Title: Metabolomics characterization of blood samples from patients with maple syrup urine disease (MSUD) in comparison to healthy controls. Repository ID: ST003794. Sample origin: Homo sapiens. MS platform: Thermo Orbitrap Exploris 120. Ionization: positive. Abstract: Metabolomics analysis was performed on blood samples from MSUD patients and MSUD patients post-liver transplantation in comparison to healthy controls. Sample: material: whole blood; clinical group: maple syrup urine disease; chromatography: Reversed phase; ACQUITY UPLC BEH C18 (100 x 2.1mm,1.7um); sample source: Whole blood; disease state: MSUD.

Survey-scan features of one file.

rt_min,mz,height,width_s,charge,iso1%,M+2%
2.05,502.293,4.7e6,4,1,25,5
2.05,544.340,3.1e6,4,1,32,4
2.05,442.259,2.2e6,4,1,26,19
2.06,74.096,6.4e6,7,-,-,-
2.08,146.980,2.0e6,7,-,-,-
2.08,102.128,5.2e6,7,-,-,-
2.08,184.986,2.2e6,5,1,6,-
2.09,98.512,8.9e6,3,-,-,-
2.09,520.340,7.8e6,4,1,28,5
2.11,102.128,5.6e6,2,-,-,-
2.11,146.980,2.2e6,1,-,-,-
2.12,399.251,2.9e6,4,1,18,2
2.13,74.096,7.0e6,5,-,-,-
2.14,102.128,6.0e6,2,-,-,-
2.16,102.128,6.0e6,2,-,-,-
2.16,74.096,7.1e6,4,-,-,-
2.17,102.128,5.9e6,2,-,-,-
2.18,102.128,5.6e6,1,-,-,-
2.19,102.128,6.4e6,3,-,-,-
2.22,124.087,2.8e6,15,-,-,-
2.25,654.332,2.1e6,3,1,35,7
2.25,682.364,2.9e6,3,1,36,8
2.25,74.096,7.9e6,3,-,-,-
2.27,496.340,1.2e7,12,1,27,4
2.27,80.050,2.9e6,9,-,-,-
2.27,518.322,1.9e6,16,1,24,4
2.28,102.128,6.6e6,4,-,-,-
2.28,101.071,1.7e6,11,-,-,-
2.29,74.097,7.8e6,1,-,-,-
2.29,124.087,3.2e6,5,-,-,-
2.31,102.128,7.1e6,2,-,-,-
2.32,110.020,6.3e6,1,-,-,-
2.33,110.020,6.4e6,3,-,-,-
2.33,98.512,3.1e6,5,-,-,-
2.34,556.442,3.7e6,4,1,31,6
2.34,182.985,3.1e6,5,1,6,78
2.34,600.469,2.1e6,5,1,36,8
2.34,512.416,5.3e6,4,1,27,5
2.34,144.982,5.3e6,35,1,5,50
2.35,468.390,4.4e6,4,1,26,4
